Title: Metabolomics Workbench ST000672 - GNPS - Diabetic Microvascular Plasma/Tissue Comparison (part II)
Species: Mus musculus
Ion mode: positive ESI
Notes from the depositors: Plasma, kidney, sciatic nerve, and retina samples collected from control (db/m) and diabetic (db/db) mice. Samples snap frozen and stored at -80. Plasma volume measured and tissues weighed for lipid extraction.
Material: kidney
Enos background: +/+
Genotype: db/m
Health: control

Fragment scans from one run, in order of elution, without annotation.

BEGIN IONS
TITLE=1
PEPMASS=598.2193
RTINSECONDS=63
184.0730 15
185.0742 6
186.0742 2
268.0799 26
350.1246 1
477.1740 9
538.2272 5
553.1620 100
598.2194 17
END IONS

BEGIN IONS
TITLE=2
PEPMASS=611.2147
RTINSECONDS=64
59.0634 9
184.0734 11
185.0762 3
470.3058 2
507.3831 1
553.1658 4
609.4145 1
611.2109 100
END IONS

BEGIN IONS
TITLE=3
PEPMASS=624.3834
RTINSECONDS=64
124.9977 1
184.0736 18
245.0971 1
261.0929 1
311.2451 2
313.2928 1
367.1803 1
421.2301 1
439.2986 1
439.3134 2
447.3026 1
447.3282 1
464.3533 2
465.3134 1
483.3276 11
503.1837 17
503.2283 1
564.2320 5
564.2598 1
588.3698 1
606.3063 2
606.3351 1
606.3616 2
622.3947 2
624.3752 100
END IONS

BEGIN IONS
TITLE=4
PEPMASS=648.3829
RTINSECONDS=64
86.0971 12
149.0566 4
184.0714 100
313.2640 6
364.2584 12
453.3124 10
462.3314 7
463.3319 10
465.2686 13
529.2582 14
531.2560 32
534.2766 23
534.2979 7
586.2420 30
588.1884 19
589.2439 28
589.2683 69
590.2902 4
590.3204 36
630.3185 35
630.3677 43
END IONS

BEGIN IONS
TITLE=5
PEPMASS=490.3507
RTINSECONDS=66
67.0574 1
100.1119 6
104.1094 1
184.0762 2
256.0431 2
285.2425 6
429.1685 2
430.1208 3
431.2125 23
473.3264 1
490.3523 100
END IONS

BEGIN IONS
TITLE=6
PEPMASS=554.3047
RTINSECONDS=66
142.0252 5
159.1207 1
175.0594 4
184.0741 7
237.0170 2
244.2573 2
268.0792 91
269.0826 74
313.2671 8
313.2887 2
362.2359 2
362.2466 3
385.2670 2
413.2879 89
494.1423 2
510.3638 6
520.2971 3
536.2874 3
536.2972 2
552.4112 3
552.5373 3
554.3040 100
END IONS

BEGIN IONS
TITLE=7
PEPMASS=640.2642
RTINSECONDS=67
88.1146 23
125.0064 5
184.0727 100
185.0745 17
185.0841 7
186.0790 14
385.2720 72
455.3436 9
481.2865 6
484.3739 10
519.1371 10
519.1556 5
519.1833 23
526.2766 13
526.2959 12
580.2166 28
580.3322 7
582.3502 7
582.3740 7
604.3373 21
622.3258 7
640.2644 100
END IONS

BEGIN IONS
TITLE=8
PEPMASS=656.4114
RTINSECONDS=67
104.1115 1
125.0001 1
184.0731 25
185.0766 1
473.3171 1
482.3587 10
568.3326 1
569.3189 2
569.3419 2
597.3278 1
598.3525 3
620.3832 2
620.4312 1
638.4002 26
654.3007 1
654.3350 1
656.4083 100
END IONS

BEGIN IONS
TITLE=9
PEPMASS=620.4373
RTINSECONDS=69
136.0764 3
165.0978 2
177.1093 2
182.0771 10
184.0725 33
192.0595 2
292.3039 3
313.2671 9
321.2351 7
390.2763 5
431.1830 3
435.3033 10
436.2549 5
461.2784 6
479.2924 9
479.3310 17
491.3106 11
515.2529 2
520.3116 10
523.4156 2
523.4356 12
540.4408 18
560.2449 4
560.2934 5
561.2631 38
576.3241 4
584.3125 7
602.3249 4
602.3503 4
603.4043 27
620.4320 100
END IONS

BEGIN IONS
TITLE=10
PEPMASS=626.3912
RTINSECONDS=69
184.0731 36
503.1851 4
505.1874 3
527.2972 1
550.3276 6
564.2333 2
568.3371 100
590.3671 1
626.3925 20
END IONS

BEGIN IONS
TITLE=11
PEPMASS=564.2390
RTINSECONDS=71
161.9610 1
179.9811 2
184.0728 3
192.9547 3
367.1921 13
390.2705 2
460.2473 3
465.3928 2
465.4217 1
490.2280 1
503.1872 100
521.1913 2
546.2827 4
END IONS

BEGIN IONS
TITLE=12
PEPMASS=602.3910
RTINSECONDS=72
184.0727 37
362.2776 2
419.2686 2
479.1760 4
479.2006 4
481.1950 3
503.1971 2
503.2874 2
526.3397 3
540.2335 4
542.2383 1
543.2485 3
543.3096 2
544.3353 100
544.3874 2
584.3393 2
602.3972 21
END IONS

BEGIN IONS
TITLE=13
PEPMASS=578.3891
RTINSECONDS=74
124.9998 2
164.0092 1
184.0741 31
390.2761 1
437.2617 2
437.2909 1
437.3191 1
502.3283 8
519.2730 2
520.3346 100
561.2762 1
561.3096 1
578.3854 17
END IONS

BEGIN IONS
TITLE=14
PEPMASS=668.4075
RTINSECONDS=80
124.9998 1
184.0727 37
413.2663 1
485.2997 1
527.3477 1
569.3375 1
608.2944 1
608.3415 1
608.3846 1
609.2686 1
609.3138 3
610.3736 4
632.3879 71
650.3878 10
668.4045 100
END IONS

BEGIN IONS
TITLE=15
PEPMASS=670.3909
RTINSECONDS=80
184.0711 18
185.0763 1
341.3013 1
475.3457 1
478.3198 1
487.3058 1
496.3426 1
580.3600 13
611.3044 1
634.3936 6
652.3536 1
652.3912 4
668.2333 1
668.2757 1
670.3875 100
END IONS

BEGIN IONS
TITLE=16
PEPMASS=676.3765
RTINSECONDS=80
184.0727 2
313.2721 1
441.2333 1
449.2900 1
475.3074 1
493.3100 15
535.3523 1
617.3040 25
618.3801 1
674.2298 2
676.3772 100
END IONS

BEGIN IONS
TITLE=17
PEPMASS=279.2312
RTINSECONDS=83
54.9893 3
57.0743 2
69.0778 1
71.9557 3
88.1130 4
93.0739 1
95.0845 3
98.9765 100
99.0440 2
119.0878 3
121.0273 2
123.0817 1
133.1032 4
135.1162 3
141.0916 4
145.1012 2
147.1200 3
149.0238 56
158.9973 60
159.0336 56
171.0365 3
173.0494 5
175.1498 2
196.1164 1
201.0461 29
201.1700 2
203.1791 6
205.0857 8
219.0175 7
219.0552 22
219.0923 16
237.1494 2
243.2084 3
261.2221 5
261.2409 2
279.2299 8
END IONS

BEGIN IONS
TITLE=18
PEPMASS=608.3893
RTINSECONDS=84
86.0986 3
124.9982 3
137.0546 3
166.0609 2
184.0723 100
313.2817 5
334.1093 4
425.2611 3
449.3211 98
467.3252 5
468.3380 5
492.3600 3
520.3427 6
546.2943 3
590.3370 47
590.3848 5
606.4341 2
END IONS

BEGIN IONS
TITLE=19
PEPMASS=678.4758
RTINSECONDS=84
184.0720 100
222.0889 3
291.2275 5
313.2627 6
313.2834 4
478.3362 5
493.3455 3
494.3128 6
495.3151 18
496.3419 3
519.3651 4
521.3406 4
535.3120 3
616.2745 4
618.3062 4
618.3265 7
619.3049 44
642.3761 7
642.4317 3
643.3734 9
660.3801 19
660.4287 5
661.4018 6
661.4426 13
676.2705 8
678.4716 77
END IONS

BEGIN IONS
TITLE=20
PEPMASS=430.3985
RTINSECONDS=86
59.0628 17
59.0726 3
85.0308 2
88.1100 8
88.1251 3
100.1098 3
102.1299 12
121.0618 2
123.1101 3
123.1167 1
124.9966 3
184.0700 20
233.1460 1
269.1515 3
310.1401 4
339.1064 6
370.1799 2
370.2184 2
413.2883 3
413.3205 5
430.3990 100
END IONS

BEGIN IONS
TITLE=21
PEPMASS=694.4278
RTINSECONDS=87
124.9984 1
184.0727 38
553.3701 1
618.3776 1
636.3782 4
658.4041 71
676.4156 8
694.4224 100
END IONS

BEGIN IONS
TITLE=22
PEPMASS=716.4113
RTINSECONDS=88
184.0709 3
489.3209 1
515.3386 1
533.3428 13
657.3333 28
658.4088 1
680.3956 1
698.4102 1
714.1295 1
714.1530 1
716.4073 100
END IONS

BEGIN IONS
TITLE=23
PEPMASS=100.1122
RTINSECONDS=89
53.0424 3
55.0577 96
55.9661 1
58.0722 2
83.0869 81
100.1137 100
END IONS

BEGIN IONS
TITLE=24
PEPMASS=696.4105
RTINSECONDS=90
124.9991 1
184.0731 25
185.0777 2
186.0760 1
478.3284 1
496.3405 1
513.3185 2
537.3320 1
555.3421 1
555.3655 1
580.3629 2
606.3710 1
618.3748 6
620.3870 1
637.3165 2
638.4069 2
642.4238 1
652.3771 1
652.4005 1
658.4040 1
660.4160 25
661.4302 1
678.4119 7
696.4120 100
END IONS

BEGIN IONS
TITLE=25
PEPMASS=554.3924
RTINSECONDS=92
104.1064 2
184.0719 16
413.2702 2
478.3308 7
496.3373 100
554.3881 14
END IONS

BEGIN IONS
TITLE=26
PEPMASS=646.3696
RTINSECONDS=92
184.0733 10
313.2755 1
463.3025 7
469.2735 1
478.3303 1
487.3381 1
505.3377 1
505.3636 1
587.2955 18
588.3555 1
628.3772 3
644.3018 1
646.3704 100
END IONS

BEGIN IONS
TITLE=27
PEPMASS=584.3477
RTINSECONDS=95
86.1002 1
104.1085 1
125.0015 1
166.0663 1
184.0734 31
185.0772 1
222.0875 1
230.0586 1
282.1110 1
313.2829 1
341.1256 1
354.1335 1
383.2652 1
425.2849 1
443.3255 1
478.3145 1
479.3243 2
496.3371 7
497.3432 28
524.1842 1
524.3276 1
566.3133 3
582.4792 1
582.5113 1
584.3539 100
END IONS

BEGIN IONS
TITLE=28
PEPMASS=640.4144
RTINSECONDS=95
86.0966 1
125.0008 2
166.0652 1
184.0736 43
341.3058 1
464.3468 1
482.3615 6
580.3643 5
582.3655 1
594.3853 1
596.3641 1
604.3941 56
622.3922 13
638.3687 1
640.4081 100
END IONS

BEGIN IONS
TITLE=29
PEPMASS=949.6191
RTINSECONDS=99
184.0732 4
478.3281 4
496.3386 100
931.5172 2
949.6191 39
END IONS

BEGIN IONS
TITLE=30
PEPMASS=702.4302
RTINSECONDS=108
184.0733 5
519.3619 11
561.3787 1
642.3519 1
643.3541 32
684.4052 2
702.4272 100
END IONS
